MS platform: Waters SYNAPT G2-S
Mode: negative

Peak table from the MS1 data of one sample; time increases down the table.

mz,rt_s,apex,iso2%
842.5228,813,5.9e2,-
784.5171,813,4.2e2,-
206.9722,822,5.2e2,-
330.8785,825,6.3e2,-
394.8929,825,5.5e2,-
326.9040,825,5.1e2,-
339.8287,825,2.1e2,-
466.8541,828,3.5e2,-
178.9484,828,1.5e2,-
258.9159,833,5.5e2,-
556.8130,833,4.1e2,-
241.9078,833,3.8e2,-
261.8500,833,3.2e2,-
392.8484,833,2.9e2,-
173.8704,833,2.6e2,-
395.7826,833,1.4e2,-
323.8560,837,5.9e2,-
527.8183,837,5.1e2,-
263.8655,837,5.0e2,-
443.8331,837,4.3e2,-
307.8896,837,3.6e2,-
218.8686,837,3.2e2,-
305.8612,837,1.9e2,-
329.8367,837,1.8e2,-
427.8597,841,6.0e2,-
237.9077,841,5.0e2,-
229.8750,841,3.9e2,-
244.8852,841,3.8e2,-
618.7893,841,3.3e2,-
324.8616,841,3.0e2,-
279.8551,841,2.6e2,-
238.8718,841,2.4e2,-
546.7621,841,1.8e2,-
168.9178,841,1.8e2,-
315.8831,841,1.8e2,-
429.8346,841,1.7e2,-
486.7906,841,1.4e2,-
398.8656,845,5.7e2,-
294.8302,845,4.7e2,-
350.8586,845,4.3e2,-
311.8339,845,4.1e2,-
135.9018,845,3.6e2,-
595.8026,845,2.9e2,-
339.9101,845,2.0e2,-
595.7000,845,1.8e2,-
401.8051,845,1.7e2,-
531.7582,845,1.6e2,-
411.7925,845,1.5e2,-
203.9041,845,1.4e2,-
208.9335,845,1.4e2,-
357.8342,850,3.8e2,-
574.7568,850,3.2e2,-
425.8177,850,2.9e2,-
418.8462,850,2.8e2,-
556.7529,850,1.5e2,-
241.8845,853,4.0e2,-
495.7393,853,2.3e2,-
191.9360,853,2.3e2,-
410.7853,853,1.8e2,-
299.8146,853,1.7e2,-
642.7499,853,1.3e2,-
339.9148,853,1.2e2,-
463.7717,853,1.2e2,-
357.8678,856,2.2e2,-
222.8449,856,2.1e2,-
118.9657,856,1.9e2,-
376.0839,856,1.8e2,-
524.7809,856,1.3e2,-
187.8825,856,1.3e2,-
268.8706,861,1.6e2,-
611.7750,861,1.5e2,-
205.9353,865,2.6e2,-
344.8124,865,1.4e2,-
237.9254,869,1.9e2,-
248.9000,869,1.8e2,-
493.8081,869,1.7e2,-
575.7659,869,1.1e2,-
611.8135,873,3.2e2,-
631.7150,877,1.5e2,-
176.9613,877,1.2e2,-
